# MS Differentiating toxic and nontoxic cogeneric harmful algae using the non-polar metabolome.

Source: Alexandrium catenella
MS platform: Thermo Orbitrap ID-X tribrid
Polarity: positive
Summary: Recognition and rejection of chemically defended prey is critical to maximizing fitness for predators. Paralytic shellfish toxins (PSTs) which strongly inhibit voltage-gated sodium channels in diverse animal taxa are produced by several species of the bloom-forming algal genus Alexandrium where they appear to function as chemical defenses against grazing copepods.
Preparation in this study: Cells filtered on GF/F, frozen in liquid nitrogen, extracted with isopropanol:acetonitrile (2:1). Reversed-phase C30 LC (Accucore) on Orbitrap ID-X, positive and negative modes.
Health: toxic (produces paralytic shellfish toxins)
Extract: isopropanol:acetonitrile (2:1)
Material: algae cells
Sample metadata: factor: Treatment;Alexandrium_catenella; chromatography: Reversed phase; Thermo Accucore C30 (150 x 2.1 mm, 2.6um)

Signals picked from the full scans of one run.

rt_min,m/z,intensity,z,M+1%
2.95,932.602,1.1e6,1,56
2.95,759.661,8.9e5,1,57
2.95,796.615,1.2e6,1,45
2.95,896.682,9.1e5,1,73
2.95,937.557,8.9e5,1,52
2.95,506.442,8.2e5,1,36
2.95,442.473,7.1e5,-,-
2.95,960.633,7.1e5,1,64
2.95,759.743,6.3e5,1,67
2.96,871.620,2.1e6,1,63
2.96,391.366,1.5e6,1,21
2.96,414.442,1.1e6,1,33
2.96,710.578,1.0e6,1,44
2.96,413.421,8.2e5,1,24
2.96,684.562,8.1e5,1,51
2.96,726.552,6.3e5,-,-
2.96,894.667,5.1e5,1,53
2.97,846.609,2.1e6,1,56
2.98,788.531,1.6e6,1,51
2.99,720.541,2.7e6,1,54
2.99,1228.705,5.0e5,-,-
2.99,790.562,4.5e5,1,51
3.00,1611.984,3.8e6,1,118
3.00,1163.881,1.6e6,1,76
3.00,706.719,1.4e6,1,45
3.00,882.610,1.3e6,1,46
3.00,732.541,1.2e6,1,51
3.00,838.527,1.2e6,1,70
3.00,762.531,1.1e6,1,73
3.00,852.599,9.0e5,1,47
3.00,814.582,8.8e5,1,54
3.00,850.560,8.2e5,-,-
3.00,795.504,6.6e5,1,65
3.00,359.258,6.3e5,-,-
3.00,419.316,5.3e5,-,-
3.00,762.552,4.2e5,1,50
3.01,801.553,3.5e6,1,58
3.01,633.452,2.5e6,1,50
3.01,600.484,1.8e6,1,32
3.01,839.542,1.4e6,-,-
3.01,331.227,1.1e6,-,-
3.01,896.625,1.0e6,1,84
3.01,746.536,7.4e5,1,45
3.02,1002.615,2.7e6,1,66
3.02,752.567,2.2e6,1,50
3.02,1751.052,1.0e6,1,123
3.02,640.536,7.3e5,1,53
3.03,752.589,2.0e6,1,38
3.03,670.526,1.5e6,1,35
3.03,1551.993,1.2e6,-,-
3.03,662.499,1.1e6,1,38
3.03,1550.990,7.6e5,-,-
3.03,829.584,7.4e5,1,48
3.03,508.556,6.8e5,-,-
3.03,961.511,5.5e5,-,-
3.03,690.530,4.7e5,-,-
3.03,991.683,4.2e5,-,-
3.04,856.524,3.5e6,1,47
3.04,596.510,7.8e5,-,-
3.04,879.162,7.1e5,-,-
3.04,894.173,6.8e5,-,-
3.04,879.640,4.4e5,2,95
3.05,666.552,2.0e6,1,32
3.05,828.599,1.4e6,1,69
3.05,884.604,6.6e5,-,-
3.05,784.524,6.2e5,-,-
3.05,776.567,5.9e5,-,-
3.05,597.513,5.7e5,-,-
3.05,746.578,5.5e5,-,-
3.05,682.526,5.0e5,-,-
3.06,830.509,2.6e6,1,61
3.06,684.541,2.1e6,1,58
3.06,656.510,2.1e6,1,59
3.06,978.615,1.6e6,1,51
3.06,882.667,1.6e6,1,70
3.06,726.588,1.1e6,1,64
3.06,740.604,1.0e6,1,39
3.06,880.652,9.1e5,-,-
3.06,761.448,7.7e5,1,46
3.06,758.557,2.9e6,1,45
3.06,784.573,9.3e5,-,-
3.07,614.499,2.7e6,1,31
3.07,788.531,1.6e6,1,74
3.07,661.465,4.7e5,-,-
3.08,1066.652,2.9e6,1,54
3.08,938.672,1.4e6,-,-
3.08,742.583,1.1e6,-,-
3.08,868.570,1.0e6,-,-
3.08,552.484,6.4e5,-,-
3.08,350.342,5.5e5,-,-
3.09,338.342,1.2e6,-,-
3.09,881.655,6.0e5,-,-
3.09,822.609,4.3e5,-,-
3.10,708.562,1.7e6,1,42
3.10,939.675,1.3e6,-,-
3.10,742.562,7.9e5,-,-
3.10,796.572,7.2e5,-,-
3.10,646.504,5.4e5,-,-
3.11,333.242,1.2e6,-,-
3.11,792.898,1.1e6,-,-
3.11,780.354,1.0e6,-,-
3.11,793.912,6.1e5,-,-
3.11,781.344,4.6e5,-,-
3.12,760.573,4.5e6,1,60
3.12,1616.015,2.2e6,1,125
3.12,635.467,2.0e6,1,37
3.12,600.483,1.6e6,-,-
3.12,785.576,8.9e5,-,-
3.12,884.625,8.0e5,-,-
3.12,1618.174,6.3e5,1,133
3.12,1783.829,5.9e5,-,-
3.12,1850.854,5.3e5,-,-
3.13,1439.022,2.5e6,1,90
3.13,173.449,1.9e6,-,-
3.13,840.543,9.4e5,-,-
3.13,774.610,7.6e5,-,-
3.14,622.525,3.2e6,1,55
3.14,670.468,1.2e6,-,-
3.14,860.625,6.1e5,-,-
3.14,698.500,4.5e5,-,-
3.15,1028.630,1.2e6,-,-
3.15,826.546,8.0e5,-,-
3.15,508.457,7.2e5,-,-
3.15,762.531,6.1e5,-,-
3.15,690.531,5.4e5,-,-
3.16,843.502,7.6e5,1,61
3.17,838.546,4.2e6,1,61
3.17,605.420,2.7e6,1,58
3.17,587.410,2.1e6,1,30
3.17,331.227,1.2e6,1,29
3.17,643.376,1.1e6,1,27
3.17,787.464,9.7e5,-,-
3.17,616.515,8.4e5,-,-
3.17,831.617,7.9e5,1,36
3.17,740.546,5.8e5,-,-
3.17,730.582,5.1e5,-,-
3.18,1231.815,2.1e6,1,87
3.18,383.400,7.2e5,-,-
3.18,1386.921,6.1e5,1,78
3.18,478.389,6.0e5,-,-
3.18,1029.634,5.1e5,-,-
3.18,810.540,4.9e5,-,-
3.18,758.593,1.8e6,1,53
3.18,405.213,1.3e6,1,29
3.18,906.538,1.3e6,1,53
3.18,870.589,9.7e5,1,71
3.18,649.458,9.6e5,1,64
3.18,930.645,6.8e5,1,68
3.18,436.342,6.5e5,-,-
3.18,844.629,6.3e5,1,58
3.18,928.599,5.3e5,1,69
3.18,828.598,5.3e5,-,-
3.19,795.502,3.4e6,1,46
3.19,664.536,2.4e6,1,35
3.19,670.504,1.1e6,1,45
3.19,1228.866,9.1e5,1,75
3.19,818.578,7.3e5,1,76
3.19,976.664,5.3e5,1,67
3.19,591.441,4.8e5,-,-
3.20,642.473,1.1e6,-,-
3.20,1116.668,1.1e6,1,52
3.20,743.471,5.9e5,-,-
3.20,760.549,5.4e5,-,-
3.21,738.515,2.2e6,1,44
3.21,814.583,1.4e6,1,41
3.21,565.404,4.4e5,-,-
3.22,1016.636,1.9e6,1,63
3.22,842.614,5.6e5,-,-
3.22,768.599,4.7e5,-,-
3.24,1766.182,9.2e5,1,134
3.24,838.619,9.2e5,1,48
3.24,865.321,7.7e5,-,-
3.24,879.978,7.6e5,-,-
3.24,794.614,5.7e5,-,-
3.25,578.499,4.3e6,1,42
3.25,762.588,2.4e6,1,35
3.26,728.567,2.2e6,1,46
3.27,937.696,1.1e6,-,-
3.27,675.524,8.3e5,-,-
3.27,778.583,7.1e5,-,-
3.27,627.531,6.6e5,-,-
3.29,778.714,1.8e6,-,-
3.29,1931.424,1.6e6,-,-
3.29,628.534,5.7e5,-,-
3.29,368.389,4.6e6,1,20
3.29,1425.006,2.7e6,1,94
3.29,840.562,2.4e6,1,58
3.29,674.520,2.3e6,-,-
3.29,936.692,2.1e6,-,-
3.29,766.504,1.7e6,-,-
3.29,1556.633,8.9e5,-,-
3.29,779.729,8.3e5,-,-
3.29,1445.110,8.0e5,-,-
3.29,767.493,7.8e5,-,-
3.29,716.546,5.0e5,-,-
3.29,193.268,4.8e5,-,-
3.30,616.515,3.9e6,1,44
3.30,173.449,2.2e6,-,-
3.30,1930.925,1.4e6,-,-
3.30,602.490,5.4e5,-,-
3.31,717.570,1.0e6,-,-
3.31,740.546,9.6e5,-,-
3.31,771.560,7.5e5,-,-
3.31,953.690,5.7e5,-,-
3.32,1566.119,2.7e6,1,103
3.32,173.448,2.1e6,-,-
3.32,858.540,1.6e6,1,53
3.33,808.524,3.6e6,1,49
3.33,716.568,9.3e5,-,-
3.33,851.563,7.0e5,-,-
3.33,668.521,4.8e5,-,-
3.33,741.534,4.2e5,-,-
3.34,812.603,1.0e6,1,60
3.34,712.572,7.7e5,1,38
3.34,637.523,5.7e5,-,-
3.35,602.499,3.5e6,1,45
3.35,1400.982,1.1e6,-,-
3.35,405.213,1.0e6,-,-
3.35,816.598,9.5e5,1,73
3.35,698.499,9.3e5,-,-
3.35,638.463,8.5e5,2,78
3.35,816.562,6.1e5,1,67
3.35,736.513,5.4e5,-,-
3.35,653.497,4.3e5,-,-
3.36,862.541,9.0e5,-,-
3.36,536.588,6.1e5,-,-
3.36,834.540,5.9e5,-,-
3.36,629.418,5.5e5,-,-
3.36,933.555,4.9e5,-,-
3.36,887.623,4.4e5,-,-
3.36,652.494,4.2e5,-,-
3.37,928.599,1.4e6,1,45
3.37,824.646,6.9e5,-,-
3.37,952.687,5.4e5,-,-
3.37,830.614,5.1e5,-,-
3.38,798.588,4.1e6,-,-
3.38,865.579,2.0e6,1,50
3.39,874.619,4.2e6,1,57
3.39,954.615,1.9e6,1,60
3.39,486.527,1.4e6,-,-
3.39,778.538,5.2e5,-,-
3.39,959.570,4.2e5,1,50
3.40,562.504,1.4e6,1,33
3.40,811.497,1.2e6,1,41
3.40,834.573,5.8e5,1,37
3.40,539.428,5.3e5,-,-
3.40,747.537,4.8e5,-,-
3.40,815.805,3.8e6,1,50
3.40,442.473,3.2e6,1,26
3.40,787.693,1.1e6,1,59
3.40,604.551,6.1e5,-,-
3.40,754.583,5.9e5,1,62
3.40,512.551,4.8e5,1,49
3.40,485.516,4.2e5,1,44
3.41,854.584,4.4e6,1,55
3.41,419.397,3.7e6,1,26
3.41,441.453,2.3e6,1,24
3.41,1212.213,1.9e6,1,78
3.41,470.504,1.8e6,1,38
3.41,880.928,1.8e6,1,50
3.41,859.539,1.1e6,1,60
3.41,835.641,8.1e5,1,54
3.41,746.534,5.9e5,-,-
3.41,894.944,5.1e5,1,73
3.41,977.839,4.9e5,1,64
3.42,748.572,2.2e6,1,43
3.43,576.483,5.2e5,1,34
3.43,597.520,4.4e5,1,31
3.44,641.546,4.9e5,1,57
3.44,762.565,4.4e5,1,46
3.45,871.533,9.7e5,1,65
3.45,670.504,9.5e5,1,51
3.45,1256.736,6.4e5,1,64
3.46,780.620,8.3e5,1,48
3.46,436.342,7.5e5,1,30
3.46,478.389,4.4e5,1,36
3.47,956.638,1.3e6,1,64
3.47,642.473,8.7e5,1,52
3.47,626.536,7.4e5,-,-
3.47,832.557,5.2e5,1,70
3.47,811.461,4.6e5,-,-
3.47,655.433,4.3e5,1,51
3.48,798.588,4.5e6,1,52
3.48,866.578,4.2e6,1,57
3.48,626.478,2.8e6,1,49
3.48,824.604,2.5e6,1,53
3.48,780.599,1.6e6,1,47
3.48,760.573,9.4e5,1,45
3.48,894.609,7.2e5,1,59
3.48,654.509,4.9e5,1,54
3.48,912.656,4.4e5,1,70
3.49,724.573,3.3e6,1,45
3.49,943.662,6.3e5,1,43
3.50,678.509,3.7e6,1,44
3.50,789.479,2.3e6,1,38
3.50,1585.068,2.3e6,1,123
3.50,690.531,1.3e6,1,46
3.50,1685.099,1.3e6,1,136
3.50,1585.569,7.4e5,1,94
3.50,624.462,6.9e5,1,40
3.50,633.452,6.2e5,1,45
3.50,598.504,4.2e5,-,-
3.51,787.523,2.1e6,1,21
3.51,938.672,1.8e6,1,59
3.51,1551.015,1.8e6,1,84
3.51,812.556,1.3e6,1,60
3.51,1568.041,1.1e6,1,84
3.51,1635.083,7.6e5,2,132
3.51,1668.072,6.6e5,1,113
3.51,858.646,6.5e5,-,-
3.51,1651.047,6.0e5,1,87
3.51,788.526,5.4e5,-,-
3.51,523.472,4.4e5,1,40
3.51,912.587,4.3e5,1,57
3.51,718.562,6.5e5,-,-
3.51,889.511,5.5e5,1,69
3.51,879.594,5.0e5,1,52
3.51,854.602,4.8e5,-,-
3.52,698.557,1.7e6,1,47
3.52,710.557,1.6e6,1,52
3.52,794.578,1.3e6,1,51
3.52,716.546,1.1e6,-,-
3.52,1210.813,5.7e5,1,107
3.52,771.502,4.4e5,-,-
3.53,800.604,8.3e5,1,45
3.53,717.550,8.0e5,1,25
3.53,792.562,6.5e5,1,46
3.53,744.578,5.2e5,1,61
3.53,970.654,4.7e5,-,-
3.53,894.667,4.2e5,-,-
3.54,930.615,1.3e6,1,56
3.54,828.656,7.4e5,1,41
3.54,1256.897,4.4e5,1,88
3.55,874.619,8.6e5,1,49
3.56,812.604,1.2e6,1,74
3.56,768.545,1.1e6,-,-
3.56,657.524,5.3e5,-,-
3.57,770.593,8.5e5,-,-
3.57,842.577,8.4e5,-,-
3.57,736.594,8.0e5,-,-
3.57,203.781,5.5e5,-,-
3.57,853.579,5.2e5,-,-
3.57,801.995,5.1e5,-,-
3.58,920.661,4.1e6,1,81
3.58,639.494,3.3e6,1,38
3.58,793.558,2.9e6,1,57
3.58,173.448,2.4e6,-,-
3.58,1674.237,2.1e6,1,106
3.58,1099.639,1.7e6,1,65
3.58,821.270,1.4e6,-,-
3.58,808.050,1.3e6,-,-
3.58,809.038,7.1e5,-,-
3.58,822.285,6.1e5,-,-
3.58,827.544,5.1e5,-,-
3.58,203.780,5.0e5,-,-
3.58,661.477,4.9e5,-,-
3.59,656.521,2.1e6,-,-
3.59,956.631,1.7e6,1,47
3.59,700.551,4.8e5,-,-
3.60,490.447,3.9e6,1,22
3.60,883.533,1.4e6,-,-
3.60,1850.862,6.4e5,-,-
3.61,626.478,3.4e6,1,46
3.61,867.594,2.0e6,-,-
3.62,905.515,1.0e6,-,-
3.62,623.503,7.7e5,-,-
3.62,631.433,6.2e5,-,-
3.62,986.683,4.3e5,-,-
3.63,352.357,5.2e5,-,-
3.63,862.640,4.4e5,-,-
3.63,774.549,4.6e6,1,43
3.63,576.466,3.0e6,1,33
3.63,747.502,2.4e6,1,48
3.63,553.390,1.4e6,1,30
3.63,939.512,4.5e5,1,86
3.63,1360.853,4.2e5,-,-
3.64,1495.085,1.5e6,1,124
3.64,1256.897,1.5e6,1,80
3.64,748.549,7.1e5,-,-
3.64,907.558,5.7e5,-,-
3.64,938.672,5.5e5,-,-
3.64,429.373,5.4e5,-,-
3.65,1036.618,8.1e5,1,85
3.66,618.513,1.7e6,-,-
3.66,698.499,1.3e6,1,40
3.66,632.528,9.6e5,1,50
3.66,726.531,9.0e5,1,58
3.66,1233.739,6.1e5,1,42
3.66,700.551,5.6e5,-,-
3.66,423.431,4.6e5,1,29
3.67,657.449,2.6e6,1,48
3.67,680.525,2.3e6,1,45
3.67,966.682,2.3e6,1,65
3.67,886.571,5.9e5,1,66
3.67,624.462,4.8e5,-,-
3.68,786.624,2.7e6,1,52
3.68,740.604,2.7e6,1,41
3.68,726.588,1.3e6,1,48
3.68,768.578,1.1e6,1,39
3.68,411.431,6.0e5,1,27
